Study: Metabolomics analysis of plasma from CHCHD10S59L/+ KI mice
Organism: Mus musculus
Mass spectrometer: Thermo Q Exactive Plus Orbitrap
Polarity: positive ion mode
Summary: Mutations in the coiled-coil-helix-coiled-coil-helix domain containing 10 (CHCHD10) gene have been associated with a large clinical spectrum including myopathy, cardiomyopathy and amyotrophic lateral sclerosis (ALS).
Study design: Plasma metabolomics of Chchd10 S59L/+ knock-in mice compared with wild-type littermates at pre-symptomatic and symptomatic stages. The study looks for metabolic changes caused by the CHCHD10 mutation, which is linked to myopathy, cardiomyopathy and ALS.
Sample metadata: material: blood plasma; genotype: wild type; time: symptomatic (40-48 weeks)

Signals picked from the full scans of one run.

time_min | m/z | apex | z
9.27 | 157.061 | 1.9e6 | -
9.28 | 204.044 | 2.0e6 | -
9.28 | 372.168 | 1.5e6 | 1
9.28 | 104.071 | 1.1e6 | 1
9.28 | 103.059 | 5.1e5 | -
9.29 | 131.054 | 2.1e6 | -
9.29 | 176.075 | 1.4e6 | 1
9.29 | 312.112 | 7.9e5 | -
9.29 | 451.329 | 7.5e5 | -
9.29 | 158.118 | 5.9e5 | -
9.29 | 190.119 | 5.7e5 | -
9.29 | 276.145 | 1.1e6 | 1
9.29 | 171.077 | 9.5e5 | -
9.30 | 396.214 | 6.0e5 | 1
9.30 | 131.034 | 5.3e5 | -
9.30 | 189.087 | 1.6e6 | 1
9.30 | 245.150 | 1.5e6 | -
9.30 | 150.065 | 1.3e6 | -
9.30 | 281.187 | 5.2e5 | 1
9.31 | 349.152 | 1.2e6 | 1
9.31 | 510.357 | 5.4e5 | -
9.31 | 294.102 | 5.3e5 | -
9.31 | 168.066 | 2.1e6 | -
9.31 | 330.203 | 1.0e6 | -
9.31 | 216.985 | 1.2e6 | -
9.32 | 114.067 | 2.1e6 | -
9.32 | 249.109 | 2.3e6 | -
9.32 | 294.155 | 1.3e6 | -
9.32 | 548.374 | 9.3e5 | -
9.32 | 232.093 | 7.2e5 | -
9.33 | 195.003 | 1.6e6 | -
9.34 | 162.113 | 1.9e6 | 1
9.34 | 389.000 | 8.2e5 | -
9.34 | 324.130 | 6.6e5 | -
9.34 | 652.384 | 5.1e5 | 1
9.34 | 85.029 | 1.4e6 | -
9.34 | 286.177 | 5.9e5 | -
9.34 | 125.000 | 5.5e5 | -
9.35 | 184.074 | 3.2e6 | 1
9.35 | 217.119 | 1.9e6 | -
9.35 | 550.388 | 1.0e6 | 1
9.35 | 638.276 | 1.0e6 | 1
9.35 | 140.011 | 8.7e5 | -
9.35 | 272.136 | 5.6e5 | -
9.35 | 278.124 | 3.1e6 | -
9.35 | 106.087 | 1.6e6 | -
9.35 | 194.118 | 9.4e5 | -
9.35 | 302.172 | 5.4e5 | -
9.35 | 420.121 | 7.1e5 | -
9.35 | 275.136 | 6.4e5 | -
9.35 | 538.388 | 5.4e5 | -
9.36 | 260.114 | 1.9e6 | -
9.36 | 203.140 | 8.3e5 | -
9.36 | 247.112 | 5.4e5 | -
9.36 | 60.081 | 8.6e5 | -
9.36 | 497.160 | 5.0e5 | -
9.37 | 319.151 | 6.5e5 | -
9.37 | 58.066 | 2.9e6 | -
9.37 | 59.074 | 1.5e6 | -
9.37 | 279.120 | 8.4e5 | -
9.37 | 58.065 | 5.1e5 | -
9.38 | 336.944 | 5.5e5 | -
9.38 | 204.198 | 1.8e6 | -
9.38 | 147.115 | 8.2e5 | -
9.39 | 87.045 | 8.1e5 | -
9.39 | 174.077 | 6.2e5 | -
9.39 | 740.670 | 5.3e5 | -
9.39 | 689.213 | 1.1e6 | -
9.40 | 59.074 | 3.5e6 | -
9.40 | 275.124 | 7.9e5 | -
9.40 | 60.082 | 1.5e6 | -
9.41 | 349.234 | 1.5e6 | -
9.41 | 494.325 | 5.5e5 | -
9.41 | 86.032 | 1.1e6 | -
9.42 | 316.188 | 1.7e6 | -
9.42 | 204.354 | 1.0e6 | -
9.42 | 300.193 | 8.3e5 | -
9.42 | 149.024 | 5.1e5 | -
9.42 | 269.112 | 7.4e5 | -
9.42 | 203.746 | 5.7e5 | -
9.43 | 102.092 | 2.0e6 | -
9.43 | 60.082 | 1.7e6 | -
9.43 | 299.172 | 1.6e6 | -
9.43 | 204.504 | 8.8e5 | -
9.43 | 740.719 | 7.9e5 | -
9.43 | 610.357 | 5.1e5 | -
9.43 | 87.056 | 2.2e6 | -
9.43 | 122.097 | 2.0e6 | -
9.43 | 285.156 | 1.4e6 | -
9.43 | 59.073 | 8.5e5 | -
9.43 | 203.895 | 1.1e6 | -
9.44 | 164.092 | 1.1e6 | -
9.44 | 100.112 | 1.6e6 | -
9.45 | 177.132 | 7.8e5 | -
9.46 | 155.043 | 1.2e6 | -
9.46 | 431.131 | 6.3e5 | -
9.46 | 59.074 | 2.9e6 | -
9.46 | 432.125 | 6.3e5 | -
9.47 | 203.893 | 9.7e5 | -
9.47 | 570.355 | 1.2e6 | 1
